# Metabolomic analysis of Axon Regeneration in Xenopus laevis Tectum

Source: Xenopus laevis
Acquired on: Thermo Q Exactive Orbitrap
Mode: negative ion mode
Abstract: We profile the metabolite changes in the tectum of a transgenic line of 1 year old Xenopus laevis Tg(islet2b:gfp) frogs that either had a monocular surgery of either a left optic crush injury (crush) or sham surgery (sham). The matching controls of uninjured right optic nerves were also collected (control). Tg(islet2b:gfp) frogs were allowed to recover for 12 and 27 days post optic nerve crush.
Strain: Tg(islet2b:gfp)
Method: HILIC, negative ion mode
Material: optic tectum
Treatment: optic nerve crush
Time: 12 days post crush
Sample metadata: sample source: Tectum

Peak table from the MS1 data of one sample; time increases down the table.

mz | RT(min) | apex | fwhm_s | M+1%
250.884 | 1.25 | 3.2e3 | 20 | -
87.714 | 1.25 | 3.1e3 | 9 | -
178.880 | 1.28 | 5.4e4 | 7 | -
218.817 | 1.28 | 5.3e4 | 13 | -
198.808 | 1.28 | 3.7e4 | 12 | -
207.918 | 1.28 | 3.4e4 | 6 | -
128.959 | 1.28 | 3.3e4 | 10 | -
191.000 | 1.28 | 2.4e4 | 7 | -
197.963 | 1.28 | 1.8e4 | 12 | -
316.948 | 1.28 | 1.7e4 | 6 | -
122.893 | 1.28 | 1.6e4 | 6 | -
175.981 | 1.28 | 1.0e4 | 10 | -
159.886 | 1.28 | 8.9e3 | 10 | -
384.936 | 1.28 | 7.9e3 | 10 | -
236.081 | 1.28 | 6.5e3 | 13 | -
170.944 | 1.28 | 4.6e3 | 9 | -
339.200 | 1.28 | 4.2e3 | 7 | -
196.892 | 1.28 | 3.9e3 | 8 | -
238.932 | 1.28 | 3.9e3 | 10 | -
452.923 | 1.28 | 3.8e3 | 9 | -
214.888 | 1.28 | 3.4e3 | 14 | -
112.997 | 1.28 | 3.0e3 | 7 | -
92.006 | 1.30 | 6.2e4 | 8 | -
82.971 | 1.30 | 3.5e4 | 13 | -
264.935 | 1.30 | 1.1e4 | 10 | -
102.956 | 1.30 | 1.0e4 | 8 | -
196.947 | 1.30 | 9.8e3 | 12 | -
277.131 | 1.30 | 9.3e3 | 12 | -
105.959 | 1.30 | 9.2e3 | 14 | -
220.834 | 1.30 | 8.7e3 | 10 | -
422.231 | 1.30 | 8.6e3 | 10 | -
298.943 | 1.30 | 7.5e3 | 10 | -
287.078 | 1.30 | 6.4e3 | 9 | -
121.943 | 1.30 | 5.3e3 | 10 | -
125.899 | 1.30 | 4.8e3 | 12 | -
288.087 | 1.30 | 4.5e3 | 12 | -
245.836 | 1.30 | 4.5e3 | 7 | -
98.906 | 1.30 | 4.1e3 | 15 | -
245.947 | 1.30 | 3.9e3 | 5 | -
89.023 | 1.30 | 3.6e3 | 9 | -
249.892 | 1.30 | 3.5e3 | 7 | -
146.907 | 1.30 | 3.3e3 | 14 | -
130.957 | 1.30 | 3.3e3 | 7 | -
178.977 | 1.32 | 1.1e4 | 6 | -
68.994 | 1.34 | 4.4e4 | 4 | -
195.905 | 1.34 | 2.8e4 | 5 | -
188.894 | 1.34 | 2.7e4 | 9 | -
328.128 | 1.34 | 1.6e4 | 12 | 20
206.921 | 1.34 | 6.8e3 | 9 | -
124.890 | 1.34 | 6.8e3 | 5 | -
244.897 | 1.34 | 5.4e3 | 7 | -
145.949 | 1.34 | 5.3e3 | 6 | -
216.871 | 1.34 | 4.7e3 | 9 | -
163.872 | 1.34 | 4.5e3 | 9 | -
247.833 | 1.34 | 3.5e3 | 10 | -
217.865 | 1.34 | 3.3e3 | 12 | -
218.875 | 1.34 | 3.1e3 | 9 | -
108.934 | 1.34 | 3.1e3 | 17 | -
370.839 | 1.34 | 3.0e3 | 6 | -
224.909 | 1.35 | 5.8e4 | 7 | -
146.965 | 1.35 | 5.6e4 | 7 | -
226.824 | 1.35 | 4.8e4 | 8 | -
129.975 | 1.35 | 4.5e4 | 8 | -
207.918 | 1.35 | 4.3e4 | 4 | -
240.902 | 1.35 | 4.2e4 | 7 | -
249.849 | 1.35 | 4.0e4 | 7 | -
421.227 | 1.35 | 4.0e4 | 10 | -
242.899 | 1.35 | 3.5e4 | 8 | -
168.886 | 1.35 | 3.2e4 | 9 | -
213.916 | 1.35 | 3.1e4 | 6 | -
251.846 | 1.35 | 2.5e4 | 8 | -
237.886 | 1.35 | 1.9e4 | 9 | -
213.883 | 1.35 | 1.8e4 | 10 | -
122.893 | 1.35 | 1.8e4 | 4 | -
292.897 | 1.35 | 1.7e4 | 7 | -
199.886 | 1.35 | 1.6e4 | 10 | -
242.896 | 1.35 | 1.5e4 | 8 | -
123.901 | 1.35 | 1.5e4 | 10 | -
215.877 | 1.35 | 1.4e4 | 9 | -
300.097 | 1.35 | 1.3e4 | 14 | -
247.892 | 1.35 | 1.3e4 | 7 | -
114.016 | 1.35 | 1.2e4 | 5 | -
119.946 | 1.35 | 1.1e4 | 4 | -
263.115 | 1.35 | 1.0e4 | 7 | -
170.883 | 1.35 | 9.7e3 | 9 | -
276.868 | 1.35 | 8.5e3 | 5 | -
249.099 | 1.35 | 8.2e3 | 12 | -
135.004 | 1.35 | 8.1e3 | 10 | -
219.097 | 1.35 | 7.5e3 | 10 | -
275.906 | 1.35 | 7.3e3 | 9 | -
218.881 | 1.35 | 7.2e3 | 10 | -
124.983 | 1.35 | 6.9e3 | 4 | -
103.919 | 1.35 | 6.3e3 | 9 | -
149.912 | 1.35 | 5.7e3 | 8 | -
153.899 | 1.35 | 5.6e3 | 12 | -
217.874 | 1.35 | 5.5e3 | 7 | -
184.902 | 1.35 | 5.2e3 | 8 | -
223.912 | 1.35 | 5.2e3 | 7 | -
253.843 | 1.35 | 5.1e3 | 7 | -
232.859 | 1.35 | 4.2e3 | 9 | -
209.919 | 1.35 | 4.1e3 | 9 | -
246.895 | 1.35 | 3.5e3 | 8 | -
278.865 | 1.35 | 3.0e3 | 7 | -
107.993 | 1.37 | 4.8e4 | 3 | -
178.833 | 1.37 | 3.2e3 | 9 | -
352.073 | 1.42 | 1.0e4 | 3 | -
148.952 | 1.42 | 8.5e3 | 5 | -
92.006 | 1.46 | 3.0e4 | 5 | -
82.971 | 1.46 | 2.5e4 | 6 | -
93.007 | 1.46 | 1.5e4 | 4 | -
226.824 | 1.49 | 7.0e4 | 4 | -
146.965 | 1.49 | 5.6e4 | 4 | -
139.001 | 1.49 | 5.4e4 | 4 | -
136.861 | 1.49 | 5.4e4 | 4 | -
218.817 | 1.49 | 5.2e4 | 4 | -
220.814 | 1.49 | 4.9e4 | 4 | -
190.928 | 1.49 | 4.8e4 | 5 | -
245.895 | 1.49 | 4.8e4 | 5 | -
239.904 | 1.49 | 4.2e4 | 6 | -
157.870 | 1.49 | 4.0e4 | 5 | -
224.803 | 1.49 | 3.6e4 | 3 | -
249.849 | 1.49 | 3.5e4 | 4 | -
178.880 | 1.49 | 3.3e4 | 5 | -
114.016 | 1.49 | 3.2e4 | 4 | -
159.878 | 1.49 | 3.2e4 | 4 | -
186.001 | 1.49 | 2.9e4 | 5 | -
207.918 | 1.49 | 2.9e4 | 5 | -
209.833 | 1.49 | 2.8e4 | 4 | -
257.819 | 1.49 | 2.7e4 | 4 | -
141.867 | 1.49 | 2.6e4 | 4 | -
251.846 | 1.49 | 2.5e4 | 4 | -
138.859 | 1.49 | 2.5e4 | 3 | -
129.975 | 1.49 | 2.4e4 | 5 | -
240.902 | 1.49 | 2.4e4 | 4 | -
224.909 | 1.49 | 2.4e4 | 5 | -
168.886 | 1.49 | 2.3e4 | 4 | -
191.000 | 1.49 | 2.1e4 | 4 | -
255.822 | 1.49 | 2.0e4 | 4 | -
328.128 | 1.49 | 1.9e4 | 4 | 29
180.972 | 1.49 | 1.9e4 | 6 | -
158.846 | 1.49 | 1.8e4 | 4 | -
143.864 | 1.49 | 1.7e4 | 4 | -
277.131 | 1.49 | 1.7e4 | 4 | -
188.894 | 1.49 | 1.7e4 | 4 | -
161.875 | 1.49 | 1.7e4 | 4 | -
148.006 | 1.49 | 1.6e4 | 4 | -
180.878 | 1.49 | 1.6e4 | 4 | -
300.097 | 1.49 | 1.5e4 | 4 | -
248.961 | 1.49 | 1.4e4 | 5 | -
226.801 | 1.49 | 1.4e4 | 4 | -
249.099 | 1.49 | 1.4e4 | 4 | -
226.978 | 1.49 | 1.4e4 | 4 | -
186.103 | 1.49 | 1.3e4 | 4 | -
213.883 | 1.49 | 1.3e4 | 5 | -
314.113 | 1.49 | 1.3e4 | 4 | -
170.870 | 1.49 | 1.2e4 | 5 | -
220.834 | 1.49 | 1.2e4 | 4 | -
215.877 | 1.49 | 1.2e4 | 4 | -
119.946 | 1.49 | 1.1e4 | 3 | -
210.867 | 1.49 | 1.1e4 | 3 | -
112.987 | 1.49 | 1.1e4 | 4 | -
105.959 | 1.49 | 9.9e3 | 9 | -
325.185 | 1.49 | 9.1e3 | 4 | -
263.115 | 1.49 | 8.9e3 | 4 | -
239.760 | 1.49 | 8.6e3 | 4 | -
242.896 | 1.49 | 7.8e3 | 6 | -
305.963 | 1.49 | 7.8e3 | 5 | -
243.755 | 1.49 | 7.8e3 | 4 | -
189.931 | 1.49 | 7.7e3 | 4 | -
170.883 | 1.49 | 7.7e3 | 3 | -
166.832 | 1.49 | 7.4e3 | 4 | -
236.081 | 1.49 | 7.4e3 | 3 | -
287.078 | 1.49 | 7.2e3 | 4 | -
265.148 | 1.49 | 7.1e3 | 4 | -
231.932 | 1.49 | 6.8e3 | 5 | -
228.821 | 1.49 | 6.7e3 | 4 | -
259.816 | 1.49 | 6.6e3 | 5 | -
176.836 | 1.49 | 6.3e3 | 4 | -
175.981 | 1.49 | 5.9e3 | 5 | -
162.939 | 1.49 | 5.7e3 | 4 | -
118.004 | 1.49 | 5.7e3 | 5 | -
179.841 | 1.49 | 5.4e3 | 7 | -
177.844 | 1.49 | 5.0e3 | 3 | -
384.936 | 1.49 | 4.9e3 | 9 | -
391.189 | 1.49 | 4.1e3 | 17 | -
87.722 | 1.49 | 3.9e3 | 4 | -
172.083 | 1.49 | 3.7e3 | 7 | -
112.972 | 1.49 | 3.3e3 | 7 | -
345.184 | 1.49 | 3.3e3 | 7 | -
228.799 | 1.49 | 3.3e3 | 6 | -
139.001 | 1.55 | 3.0e4 | 4 | -
225.796 | 1.60 | 6.9e4 | 5 | 14
157.872 | 1.60 | 6.1e4 | 4 | -
191.855 | 1.60 | 6.0e4 | 4 | -
136.861 | 1.60 | 5.7e4 | 4 | -
198.808 | 1.60 | 3.5e4 | 4 | -
207.836 | 1.60 | 3.1e4 | 5 | -
186.897 | 1.60 | 2.8e4 | 3 | -
226.824 | 1.60 | 2.7e4 | 4 | -
218.817 | 1.60 | 2.7e4 | 4 | -
68.994 | 1.60 | 2.6e4 | 5 | -
245.895 | 1.60 | 2.6e4 | 7 | -
220.814 | 1.60 | 2.5e4 | 4 | -
138.859 | 1.60 | 2.4e4 | 4 | -
190.928 | 1.60 | 2.1e4 | 3 | -
200.805 | 1.60 | 2.0e4 | 4 | -
249.849 | 1.60 | 1.6e4 | 4 | -
159.878 | 1.60 | 1.4e4 | 4 | -
138.005 | 1.60 | 1.2e4 | 5 | -
168.886 | 1.60 | 1.1e4 | 9 | -
257.819 | 1.60 | 1.1e4 | 4 | -
158.846 | 1.60 | 9.4e3 | 4 | -
209.833 | 1.60 | 8.9e3 | 4 | -
255.822 | 1.60 | 8.3e3 | 4 | -
251.846 | 1.60 | 8.0e3 | 5 | -
213.916 | 1.60 | 7.7e3 | 5 | -
263.115 | 1.60 | 7.7e3 | 4 | -
188.894 | 1.60 | 7.1e3 | 5 | -
173.084 | 1.60 | 6.5e3 | 7 | -
178.815 | 1.60 | 6.4e3 | 4 | -
122.893 | 1.60 | 5.8e3 | 5 | -
243.755 | 1.60 | 4.9e3 | 4 | -
159.886 | 1.60 | 4.2e3 | 6 | -
185.865 | 1.62 | 4.0e4 | 3 | -
82.971 | 1.62 | 2.7e4 | 7 | -
239.904 | 1.62 | 2.7e4 | 5 | -
197.889 | 1.62 | 1.9e4 | 3 | -
114.016 | 1.62 | 1.7e4 | 4 | -
123.901 | 1.62 | 1.5e4 | 5 | -
128.959 | 1.62 | 1.5e4 | 4 | -
146.965 | 1.62 | 1.4e4 | 3 | -
224.909 | 1.62 | 1.4e4 | 8 | -
244.807 | 1.62 | 1.3e4 | 6 | -
93.007 | 1.62 | 1.2e4 | 4 | -
142.896 | 1.62 | 1.2e4 | 4 | -
170.870 | 1.62 | 1.2e4 | 5 | -
240.902 | 1.62 | 1.1e4 | 4 | -
248.961 | 1.62 | 1.1e4 | 4 | -
232.764 | 1.62 | 9.6e3 | 4 | -
172.867 | 1.62 | 9.0e3 | 4 | -
230.766 | 1.62 | 7.8e3 | 7 | -
307.961 | 1.62 | 7.7e3 | 4 | -
195.905 | 1.62 | 6.3e3 | 5 | -
265.877 | 1.62 | 6.1e3 | 4 | -
213.883 | 1.62 | 6.0e3 | 15 | -
312.732 | 1.62 | 5.2e3 | 4 | -
215.877 | 1.62 | 5.2e3 | 10 | -
234.761 | 1.62 | 4.9e3 | 7 | -
239.760 | 1.62 | 4.3e3 | 5 | -
178.977 | 1.65 | 4.7e4 | 4 | -
148.952 | 1.65 | 9.9e3 | 8 | -
352.073 | 1.65 | 9.7e3 | 4 | -
185.865 | 1.69 | 5.8e4 | 8 | -
107.993 | 1.69 | 5.6e4 | 5 | -
257.819 | 1.69 | 5.4e4 | 4 | -
68.994 | 1.69 | 5.0e4 | 21 | -
218.817 | 1.69 | 4.6e4 | 3 | -
164.004 | 1.69 | 4.4e4 | 8 | -
255.822 | 1.69 | 4.3e4 | 3 | -
212.884 | 1.69 | 4.3e4 | 8 | -
226.824 | 1.69 | 4.2e4 | 7 | -
180.972 | 1.69 | 4.0e4 | 4 | -
203.799 | 1.69 | 3.8e4 | 7 | -
159.869 | 1.69 | 3.6e4 | 4 | -
178.880 | 1.69 | 3.5e4 | 3 | -
129.975 | 1.69 | 2.9e4 | 4 | -
214.135 | 1.69 | 2.9e4 | 8 | -
158.846 | 1.69 | 2.9e4 | 7 | -
141.867 | 1.69 | 2.7e4 | 4 | -
114.016 | 1.69 | 2.7e4 | 4 | -
209.833 | 1.69 | 2.6e4 | 6 | -
186.897 | 1.69 | 2.5e4 | 4 | -
128.959 | 1.69 | 2.4e4 | 4 | -
248.961 | 1.69 | 2.3e4 | 5 | -
105.959 | 1.69 | 2.0e4 | 5 | -
93.007 | 1.69 | 1.9e4 | 4 | -
277.131 | 1.69 | 1.9e4 | 8 | -
137.008 | 1.69 | 1.8e4 | 4 | -
207.918 | 1.69 | 1.8e4 | 8 | -
263.115 | 1.69 | 1.6e4 | 4 | -
143.864 | 1.69 | 1.6e4 | 8 | -
259.816 | 1.69 | 1.6e4 | 6 | -
144.991 | 1.69 | 1.6e4 | 30 | -
135.970 | 1.69 | 1.4e4 | 12 | -
249.099 | 1.69 | 1.3e4 | 8 | -
391.189 | 1.69 | 1.3e4 | 4 | 19
316.948 | 1.69 | 1.3e4 | 6 | -
226.801 | 1.69 | 1.3e4 | 9 | -
146.938 | 1.69 | 1.1e4 | 8 | -
177.844 | 1.69 | 1.0e4 | 9 | -
249.849 | 1.69 | 9.9e3 | 9 | -
408.179 | 1.69 | 9.2e3 | 6 | -
220.834 | 1.69 | 7.8e3 | 10 | -
133.991 | 1.69 | 7.5e3 | 4 | -
177.865 | 1.69 | 6.4e3 | 17 | -
111.019 | 1.69 | 6.4e3 | 8 | -
372.130 | 1.69 | 6.3e3 | 6 | -
169.833 | 1.69 | 5.8e3 | 8 | -
383.158 | 1.69 | 5.4e3 | 8 | -
260.141 | 1.69 | 4.7e3 | 10 | -
179.862 | 1.69 | 4.4e3 | 10 | -
387.078 | 1.69 | 4.4e3 | 14 | -
231.071 | 1.69 | 4.1e3 | 10 | -
368.084 | 1.69 | 3.8e3 | 12 | -
126.904 | 1.69 | 3.5e3 | 5 | -
209.061 | 1.69 | 3.5e3 | 5 | -
178.880 | 1.74 | 2.7e4 | 4 | -
191.855 | 1.76 | 6.5e4 | 4 | -
220.814 | 1.76 | 4.1e4 | 7 | -
159.869 | 1.76 | 2.9e4 | 4 | -
159.878 | 1.76 | 1.9e4 | 5 | -
105.959 | 1.76 | 1.4e4 | 9 | -
298.943 | 1.76 | 1.2e4 | 7 | -
166.832 | 1.76 | 1.2e4 | 10 | -
119.946 | 1.76 | 9.5e3 | 5 | -
202.802 | 1.76 | 8.0e3 | 7 | -
163.839 | 1.76 | 7.8e3 | 12 | -
226.978 | 1.76 | 7.6e3 | 8 | -
91.001 | 1.76 | 7.5e3 | 5 | -
174.094 | 1.76 | 6.9e3 | 5 | -
172.083 | 1.76 | 6.7e3 | 10 | -
162.835 | 1.76 | 6.4e3 | 9 | -
167.836 | 1.76 | 6.0e3 | 24 | -
197.815 | 1.76 | 5.2e3 | 4 | -
288.088 | 1.76 | 4.9e3 | 14 | -
199.811 | 1.76 | 3.0e3 | 5 | -
128.932 | 1.76 | 3.0e3 | 8 | -
246.805 | 1.77 | 1.1e4 | 12 | 15
178.977 | 1.81 | 4.8e4 | 5 | -
190.928 | 1.81 | 4.0e4 | 4 | -
244.807 | 1.81 | 1.4e4 | 8 | -
352.073 | 1.81 | 1.3e4 | 4 | -
148.952 | 1.81 | 1.1e4 | 6 | -
312.731 | 1.81 | 5.8e3 | 7 | -
314.729 | 1.81 | 5.6e3 | 7 | -
84.989 | 1.81 | 5.3e3 | 4 | -
224.983 | 1.81 | 4.7e3 | 5 | -
310.733 | 1.81 | 4.1e3 | 5 | -
285.708 | 1.82 | 2.7e4 | 7 | -
287.705 | 1.82 | 2.3e4 | 8 | -
283.710 | 1.82 | 1.2e4 | 6 | -
331.655 | 1.82 | 1.0e4 | 6 | -
375.605 | 1.82 | 9.0e3 | 4 | -
329.657 | 1.82 | 8.7e3 | 6 | -
377.603 | 1.82 | 7.3e3 | 3 | -
327.660 | 1.82 | 3.1e3 | 5 | -
289.703 | 1.84 | 9.1e3 | 7 | -
134.046 | 1.84 | 8.1e3 | 5 | -
333.653 | 1.84 | 4.1e3 | 7 | -
141.867 | 1.86 | 2.2e4 | 6 | -
227.794 | 1.86 | 1.8e4 | 9 | 24
137.008 | 1.86 | 1.6e4 | 6 | -
161.875 | 1.86 | 1.3e4 | 5 | -
232.764 | 1.86 | 7.0e3 | 12 | -
169.873 | 1.86 | 4.1e3 | 30 | -
253.773 | 1.86 | 3.9e3 | 9 | -
316.801 | 1.86 | 3.3e3 | 9 | -
315.734 | 1.86 | 3.2e3 | 9 | -
157.870 | 1.88 | 3.9e4 | 6 | -
212.884 | 1.88 | 2.3e4 | 6 | -
123.901 | 1.88 | 1.9e4 | 19 | -
226.824 | 1.88 | 1.7e4 | 6 | -
182.896 | 1.88 | 9.9e3 | 6 | -
316.948 | 1.88 | 8.6e3 | 6 | -
108.934 | 1.88 | 4.0e3 | 6 | -
255.771 | 1.88 | 3.8e3 | 9 | -
136.861 | 1.89 | 6.9e4 | 4 | -
222.830 | 1.89 | 5.4e4 | 6 | -
207.836 | 1.89 | 5.2e4 | 6 | -
185.865 | 1.89 | 5.1e4 | 6 | -
224.827 | 1.89 | 4.9e4 | 6 | -
107.993 | 1.89 | 4.1e4 | 4 | -
164.004 | 1.89 | 4.0e4 | 5 | -
180.972 | 1.89 | 3.6e4 | 4 | -
180.899 | 1.89 | 3.3e4 | 6 | -
218.817 | 1.89 | 3.2e4 | 6 | -
220.814 | 1.89 | 3.2e4 | 6 | -
257.819 | 1.89 | 3.1e4 | 5 | -
158.846 | 1.89 | 2.9e4 | 5 | -
170.870 | 1.89 | 2.9e4 | 6 | -
255.822 | 1.89 | 2.8e4 | 5 | -
128.959 | 1.89 | 2.6e4 | 4 | -
248.961 | 1.89 | 2.2e4 | 5 | -
300.097 | 1.89 | 2.1e4 | 5 | 17
209.833 | 1.89 | 2.1e4 | 5 | -
203.799 | 1.89 | 2.0e4 | 6 | -
305.963 | 1.89 | 1.9e4 | 5 | -
159.878 | 1.89 | 1.9e4 | 6 | -
307.961 | 1.89 | 1.8e4 | 5 | -
189.931 | 1.89 | 1.7e4 | 5 | -
172.867 | 1.89 | 1.6e4 | 6 | -
146.938 | 1.89 | 1.6e4 | 6 | -
263.115 | 1.89 | 1.5e4 | 5 | -
114.016 | 1.89 | 1.5e4 | 6 | -
277.131 | 1.89 | 1.5e4 | 6 | -
249.099 | 1.89 | 1.3e4 | 5 | 16
166.832 | 1.89 | 1.3e4 | 5 | -
146.965 | 1.89 | 1.3e4 | 6 | -
222.811 | 1.89 | 1.2e4 | 7 | -
231.932 | 1.89 | 1.1e4 | 5 | -
